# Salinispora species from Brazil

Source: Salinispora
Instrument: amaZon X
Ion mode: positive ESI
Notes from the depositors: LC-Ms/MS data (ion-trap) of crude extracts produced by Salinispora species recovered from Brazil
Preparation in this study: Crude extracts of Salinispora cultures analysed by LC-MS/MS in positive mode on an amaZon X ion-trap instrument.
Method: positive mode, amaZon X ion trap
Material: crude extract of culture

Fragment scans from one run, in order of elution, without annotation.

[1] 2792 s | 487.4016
211.0852 (7)  298.1174 (7)  305.1155 (100)  358.1171 (7)  371.1169 (9)  421.2428 (8)  441.2156 (7)  451.0876 (7)  452.2114 (10)  469.2670 (17)

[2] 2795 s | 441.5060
201.0333 (24)  230.9920 (23)  245.1169 (20)  315.1667 (100)  327.1484 (27)  340.1170 (17)  381.2741 (21)  382.1498 (18)  422.3903 (22)  423.2796 (78)

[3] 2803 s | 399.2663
240.0878 (68)  241.0490 (34)  247.0876 (39)  268.0210 (63)  296.0378 (38)  300.1480 (39)  314.0911 (100)  340.3668 (45)  369.2649 (94)  381.2016 (75)

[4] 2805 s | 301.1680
245.0435 (100)  283.1168 (35)

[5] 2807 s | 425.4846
313.1327 (100)  314.1520 (12)  365.1987 (11)

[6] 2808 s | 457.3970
261.1907 (14)  313.1487 (52)  314.1609 (8)  331.2729 (7)  364.3047 (9)  369.2026 (15)  411.2949 (100)  412.2678 (19)  429.3681 (13)  439.2656 (11)

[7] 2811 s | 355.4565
233.0795 (10)  332.3353 (100)  337.3660 (64)

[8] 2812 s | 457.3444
271.1306 (7)  313.1252 (72)  314.1523 (12)  369.1567 (24)  411.3079 (100)  412.3340 (29)  421.3360 (8)  429.2950 (18)  438.3063 (9)  439.2413 (9)

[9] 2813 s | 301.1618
203.1796 (100)  245.0072 (74)  259.1794 (19)  286.0540 (26)

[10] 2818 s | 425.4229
309.0588 (6)  313.1315 (100)  314.1631 (5)  336.1793 (5)  365.1906 (43)  366.2096 (7)  381.1796 (5)  392.1484 (10)  407.2729 (11)

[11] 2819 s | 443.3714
214.1481 (8)  261.0432 (100)  288.1114 (13)  351.1484 (7)  387.1718 (15)  388.1796 (8)  399.1487 (7)  405.2663 (13)  407.3008 (14)  425.3974 (20)

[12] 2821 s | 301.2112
201.9917 (37)  233.0456 (22)  244.9529 (100)  282.0865 (23)

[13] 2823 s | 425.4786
274.2418 (4)  281.1473 (13)  282.0858 (4)  313.1293 (100)  314.1211 (28)  365.2595 (22)  366.3091 (16)  379.2111 (6)  407.2756 (11)

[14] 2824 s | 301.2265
231.1484 (41)  233.0843 (50)  244.9846 (100)

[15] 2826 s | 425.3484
281.1103 (7)  313.1722 (100)  314.1086 (7)  337.2306 (5)  365.1389 (31)  407.3403 (12)  415.4607 (7)

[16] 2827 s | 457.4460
261.0906 (26)  288.1454 (18)  313.1355 (100)  314.1530 (11)  369.2315 (41)  411.3370 (37)  412.2822 (16)  419.3494 (20)  420.2909 (18)  439.3474 (15)

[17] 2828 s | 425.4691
281.0780 (23)  295.0239 (6)  309.1797 (7)  313.1840 (100)  314.1645 (18)  365.1519 (54)  365.3327 (5)  366.2798 (8)  383.1488 (7)  407.3647 (13)

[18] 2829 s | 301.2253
244.9368 (97)  259.1483 (100)  283.1577 (10)

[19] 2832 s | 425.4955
217.9921 (4)  239.1735 (5)  281.1140 (14)  313.1337 (62)  314.1081 (14)  365.1772 (100)  368.3423 (7)  369.1366 (5)  407.3364 (16)  408.2666 (6)

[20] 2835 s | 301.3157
244.7444 (23)  245.0120 (51)  247.0856 (100)  265.2422 (47)

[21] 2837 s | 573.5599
461.2769 (81)  462.2970 (12)  489.2775 (100)  490.2790 (25)

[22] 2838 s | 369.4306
228.0845 (24)  230.2726 (54)  242.9293 (47)  263.1479 (20)  290.9909 (22)  309.0844 (17)  312.3559 (100)  324.0679 (26)  333.2421 (50)  351.3835 (58)

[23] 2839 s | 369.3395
228.9925 (20)  233.1786 (8)  267.1799 (10)  308.0227 (9)  311.0860 (8)  312.3043 (5)  323.2892 (27)  324.2495 (100)  350.2422 (14)  351.2813 (24)

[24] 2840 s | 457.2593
232.0857 (14)  275.1063 (15)  288.1361 (14)  313.1315 (100)  314.1343 (21)  369.1817 (41)  411.2659 (31)  419.3515 (31)  439.2689 (18)  449.2864 (23)

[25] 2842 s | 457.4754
254.0233 (11)  261.1447 (21)  275.0234 (11)  313.1526 (100)  351.1961 (26)  369.1958 (51)  411.2213 (71)  437.2394 (17)  438.3954 (12)  449.2609 (46)

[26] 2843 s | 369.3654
277.2104 (7)  284.2108 (18)  294.2731 (5)  311.0540 (6)  324.3141 (100)  325.3033 (5)  333.2275 (16)  351.2430 (14)  351.6802 (16)

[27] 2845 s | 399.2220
203.1950 (22)  217.0681 (30)  240.0284 (50)  268.0477 (90)  269.0307 (34)  296.0912 (86)  297.0806 (29)  299.1233 (32)  314.1451 (100)  369.1663 (36)

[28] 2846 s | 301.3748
223.0850 (9)  244.9667 (100)  258.0232 (27)

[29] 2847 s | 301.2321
231.1160 (27)  232.8980 (100)  245.0210 (16)  264.3040 (55)

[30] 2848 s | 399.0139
240.0775 (29)  241.0387 (33)  255.0872 (13)  268.0594 (88)  269.0508 (36)  296.0936 (100)  297.1198 (13)  299.1281 (32)  314.0709 (33)  369.1777 (44)
